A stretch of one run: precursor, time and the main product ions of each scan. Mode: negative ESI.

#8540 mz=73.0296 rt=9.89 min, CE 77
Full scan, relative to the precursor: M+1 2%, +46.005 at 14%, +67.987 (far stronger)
**++ 5-20%** 44.934
**++++ above 50% of base peak** 73.030

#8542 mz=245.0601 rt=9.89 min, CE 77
**++ 5-20%** 94.777; 100.772; 115.361; 130.493
**++++ above 50% of base peak** 61.988; 160.083

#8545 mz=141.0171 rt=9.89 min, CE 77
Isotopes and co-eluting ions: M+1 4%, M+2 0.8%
**++++ above 50% of base peak** 59.014

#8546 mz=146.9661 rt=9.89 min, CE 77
**++++ above 50% of base peak** 61.988

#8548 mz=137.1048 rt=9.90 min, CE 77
**++ 5-20%** 76.970; 83.058; 94.981
**++++ above 50% of base peak** 137.105

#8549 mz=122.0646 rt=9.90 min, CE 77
**++ 5-20%** 122.064
**++++ above 50% of base peak** 61.989; 76.032

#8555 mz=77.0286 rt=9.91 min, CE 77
**+ below 5%** 54.439; 60.419; 61.226
**++++ above 50% of base peak** 77.029

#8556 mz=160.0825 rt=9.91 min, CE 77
**++ 5-20%** 70.040; 74.879; 113.074; 115.089
**+++ 20-50%** 98.063; 143.056
**++++ above 50% of base peak** 160.083

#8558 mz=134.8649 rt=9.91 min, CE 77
**+ below 5%** 42.962; 57.954
**++++ above 50% of base peak** 134.866

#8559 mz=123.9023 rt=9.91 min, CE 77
**++ 5-20%** 68.284; 72.152; 94.030
**++++ above 50% of base peak** 123.902

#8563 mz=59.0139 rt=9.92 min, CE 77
**+++ 20-50%** 46.145
**++++ above 50% of base peak** 59.014

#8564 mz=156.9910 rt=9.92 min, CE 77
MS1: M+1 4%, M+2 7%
**+ below 5%** 47.474
**++++ above 50% of base peak** 59.014

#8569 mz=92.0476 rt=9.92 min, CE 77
**++ 5-20%** 55.106; 55.736; 61.733; 65.015; 69.531
**++++ above 50% of base peak** 92.048

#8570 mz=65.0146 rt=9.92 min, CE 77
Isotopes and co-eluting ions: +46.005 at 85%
**++ 5-20%** 65.195
**++++ above 50% of base peak** 65.015

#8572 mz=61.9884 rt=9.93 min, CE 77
**++ 5-20%** 45.994
**++++ above 50% of base peak** 61.988

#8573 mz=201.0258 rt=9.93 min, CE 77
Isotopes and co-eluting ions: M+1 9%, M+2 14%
**++ 5-20%** 157.036; 201.025
**++++ above 50% of base peak** 59.014

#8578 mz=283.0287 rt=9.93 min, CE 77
**+++ 20-50%** 86.976; 205.918; 235.158
**++++ above 50% of base peak** 59.014; 201.026

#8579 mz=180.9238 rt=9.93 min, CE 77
**+++ 20-50%** 180.924
**++++ above 50% of base peak** 83.025

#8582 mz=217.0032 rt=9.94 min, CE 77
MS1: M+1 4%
**++ 5-20%** 217.004
**+++ 20-50%** 174.992
**++++ above 50% of base peak** 59.014

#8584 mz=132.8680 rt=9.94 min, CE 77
**+ below 5%** 48.949; 53.280; 55.170; 75.676; 76.415; 108.475
**++++ above 50% of base peak** 132.868

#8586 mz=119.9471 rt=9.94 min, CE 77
**++ 5-20%** 48.277; 99.852; 111.356; 119.948
**++++ above 50% of base peak** 61.988

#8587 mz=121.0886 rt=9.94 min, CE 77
**++ 5-20%** 51.780; 78.206
**++++ above 50% of base peak** 121.089

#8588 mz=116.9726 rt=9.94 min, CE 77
**+++ 20-50%** 50.880
**++++ above 50% of base peak** 99.926

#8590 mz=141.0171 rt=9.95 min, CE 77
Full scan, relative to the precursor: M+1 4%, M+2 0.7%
**++++ above 50% of base peak** 59.014

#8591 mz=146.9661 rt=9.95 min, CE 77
**+ below 5%** 45.994
**++++ above 50% of base peak** 61.988

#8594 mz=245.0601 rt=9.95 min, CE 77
**++ 5-20%** 124.834; 143.056
**++++ above 50% of base peak** 61.989; 160.082

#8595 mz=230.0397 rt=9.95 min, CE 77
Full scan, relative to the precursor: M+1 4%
**++ 5-20%** 55.000; 78.987; 109.985; 159.018; 195.065
**+++ 20-50%** 145.062
**++++ above 50% of base peak** 61.988

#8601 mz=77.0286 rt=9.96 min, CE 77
**+ below 5%** 42.896; 48.437; 60.443
**++++ above 50% of base peak** 77.029

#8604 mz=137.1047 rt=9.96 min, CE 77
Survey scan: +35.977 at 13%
**++ 5-20%** 94.981
**++++ above 50% of base peak** 137.105

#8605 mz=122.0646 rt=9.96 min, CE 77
**++ 5-20%** 61.985; 85.933; 88.904; 113.122; 122.065
**++++ above 50% of base peak** 61.988; 76.032

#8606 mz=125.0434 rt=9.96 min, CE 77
**+ below 5%** 94.938
**++ 5-20%** 41.818; 44.910; 71.728
**++++ above 50% of base peak** 59.014

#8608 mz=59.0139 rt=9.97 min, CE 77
**+++ 20-50%** 48.625
**++++ above 50% of base peak** 59.014

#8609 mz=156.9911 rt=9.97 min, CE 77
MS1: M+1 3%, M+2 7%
**+ below 5%** 141.107
**++++ above 50% of base peak** 59.014

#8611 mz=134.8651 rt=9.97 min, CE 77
**+ below 5%** 45.074; 126.090
**++++ above 50% of base peak** 134.866

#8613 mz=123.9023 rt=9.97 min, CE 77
**++ 5-20%** 59.014; 82.053; 106.882
**++++ above 50% of base peak** 123.902

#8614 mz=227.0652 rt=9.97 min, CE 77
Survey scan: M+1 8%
**+++ 20-50%** 127.052; 178.006
**++++ above 50% of base peak** 145.062

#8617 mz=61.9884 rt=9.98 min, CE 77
**++ 5-20%** 45.994
**++++ above 50% of base peak** 61.988

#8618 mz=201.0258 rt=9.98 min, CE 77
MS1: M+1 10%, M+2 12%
**++ 5-20%** 157.036; 201.026
**++++ above 50% of base peak** 59.014

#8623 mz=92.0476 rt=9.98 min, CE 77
**++ 5-20%** 47.945; 65.015
**++++ above 50% of base peak** 92.048

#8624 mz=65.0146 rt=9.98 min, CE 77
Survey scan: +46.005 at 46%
**++++ above 50% of base peak** 65.015

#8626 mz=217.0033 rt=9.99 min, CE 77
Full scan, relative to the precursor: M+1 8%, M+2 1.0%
**++ 5-20%** 217.004
**+++ 20-50%** 174.993
**++++ above 50% of base peak** 59.014

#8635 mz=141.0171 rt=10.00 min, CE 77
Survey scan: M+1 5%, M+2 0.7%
**++++ above 50% of base peak** 59.014

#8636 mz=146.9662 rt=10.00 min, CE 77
**+ below 5%** 45.994
**++++ above 50% of base peak** 61.988

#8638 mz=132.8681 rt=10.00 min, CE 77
**+ below 5%** 43.255; 52.644; 62.488; 62.679
**++++ above 50% of base peak** 132.868

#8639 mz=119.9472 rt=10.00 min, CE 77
**++ 5-20%** 52.073; 69.994; 94.055
**++++ above 50% of base peak** 61.989

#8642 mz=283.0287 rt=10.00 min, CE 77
**+++ 20-50%** 109.057; 153.086; 201.025; 255.308
**++++ above 50% of base peak** 59.014

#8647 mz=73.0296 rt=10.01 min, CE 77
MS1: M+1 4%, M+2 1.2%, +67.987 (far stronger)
**++ 5-20%** 57.211
**++++ above 50% of base peak** 73.030

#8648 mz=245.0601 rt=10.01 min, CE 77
**++ 5-20%** 143.056; 211.084
**+++ 20-50%** 61.989
**++++ above 50% of base peak** 160.083

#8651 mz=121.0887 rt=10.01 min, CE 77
**++ 5-20%** 52.606; 58.348; 84.007
**++++ above 50% of base peak** 121.089

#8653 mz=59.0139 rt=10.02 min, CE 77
**++ 5-20%** 42.827
**++++ above 50% of base peak** 59.014

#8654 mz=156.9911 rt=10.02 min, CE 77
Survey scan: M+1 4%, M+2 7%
**+ below 5%** 102.079
**++++ above 50% of base peak** 59.014

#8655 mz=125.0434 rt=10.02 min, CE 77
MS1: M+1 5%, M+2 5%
**++++ above 50% of base peak** 59.014

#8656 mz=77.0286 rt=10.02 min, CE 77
**++ 5-20%** 57.998
**++++ above 50% of base peak** 77.029

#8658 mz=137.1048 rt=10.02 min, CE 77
**++ 5-20%** 43.904; 46.050; 47.063; 93.046
**++++ above 50% of base peak** 137.105

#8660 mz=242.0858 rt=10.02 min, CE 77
**+++ 20-50%** 64.251; 143.491
**++++ above 50% of base peak** 160.084

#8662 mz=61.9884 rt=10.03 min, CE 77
**++ 5-20%** 45.994
**++++ above 50% of base peak** 61.988

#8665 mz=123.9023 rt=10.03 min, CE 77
**++ 5-20%** 59.014; 80.362
**++++ above 50% of base peak** 123.902

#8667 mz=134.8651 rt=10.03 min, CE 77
**+ below 5%** 40.023; 42.421; 62.167
**++++ above 50% of base peak** 134.866

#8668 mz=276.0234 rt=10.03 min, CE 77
**+++ 20-50%** 259.561
**++++ above 50% of base peak** 62.649; 65.527; 68.276; 72.166; 76.347; 94.166; 168.992; 171.010

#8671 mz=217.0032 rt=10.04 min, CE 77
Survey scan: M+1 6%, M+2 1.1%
**++ 5-20%** 217.004
**+++ 20-50%** 174.993
**++++ above 50% of base peak** 59.014

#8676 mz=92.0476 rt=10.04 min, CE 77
**++ 5-20%** 60.722; 66.861; 67.502; 71.191; 75.860; 76.400
**+++ 20-50%** 65.015
**++++ above 50% of base peak** 92.048

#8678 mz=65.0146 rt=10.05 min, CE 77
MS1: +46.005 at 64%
**++ 5-20%** 42.372
**++++ above 50% of base peak** 65.015

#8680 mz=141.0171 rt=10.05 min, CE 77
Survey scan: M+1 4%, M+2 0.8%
**++++ above 50% of base peak** 59.014

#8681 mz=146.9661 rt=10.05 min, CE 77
**+ below 5%** 45.994
**++++ above 50% of base peak** 61.988

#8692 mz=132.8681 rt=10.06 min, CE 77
**+ below 5%** 51.666; 67.834; 73.913; 97.986; 101.458
**++++ above 50% of base peak** 132.868

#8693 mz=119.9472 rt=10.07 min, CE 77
**++ 5-20%** 77.970; 94.069
**++++ above 50% of base peak** 61.988

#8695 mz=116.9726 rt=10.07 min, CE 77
**+++ 20-50%** 55.041; 73.030
**++++ above 50% of base peak** 99.927

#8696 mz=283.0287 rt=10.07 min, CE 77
**+++ 20-50%** 95.869; 200.214; 201.026
**++++ above 50% of base peak** 59.014

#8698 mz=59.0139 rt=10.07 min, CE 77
**++ 5-20%** 55.919
**++++ above 50% of base peak** 59.014

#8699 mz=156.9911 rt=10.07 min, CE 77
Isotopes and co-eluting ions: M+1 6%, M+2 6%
**+ below 5%** 42.069; 109.995
**++ 5-20%** 112.923
**++++ above 50% of base peak** 59.014

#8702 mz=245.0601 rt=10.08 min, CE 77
**++ 5-20%** 98.063; 143.057; 214.156
**++++ above 50% of base peak** 61.989; 160.083

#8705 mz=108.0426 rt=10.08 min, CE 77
**+ below 5%** 41.499; 98.289
**+++ 20-50%** 108.043
**++++ above 50% of base peak** 77.029

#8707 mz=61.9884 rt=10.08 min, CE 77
**++ 5-20%** 45.994
**++++ above 50% of base peak** 61.988

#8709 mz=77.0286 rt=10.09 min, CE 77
**++ 5-20%** 45.716; 50.883; 74.965
**++++ above 50% of base peak** 77.029

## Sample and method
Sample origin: Escherichia coli
Mass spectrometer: Thermo Orbitrap Exploris 240
Run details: time: 2 h; strain: clinical isolate; dose: 4x MIC; material: bacterial cell pellet
Study: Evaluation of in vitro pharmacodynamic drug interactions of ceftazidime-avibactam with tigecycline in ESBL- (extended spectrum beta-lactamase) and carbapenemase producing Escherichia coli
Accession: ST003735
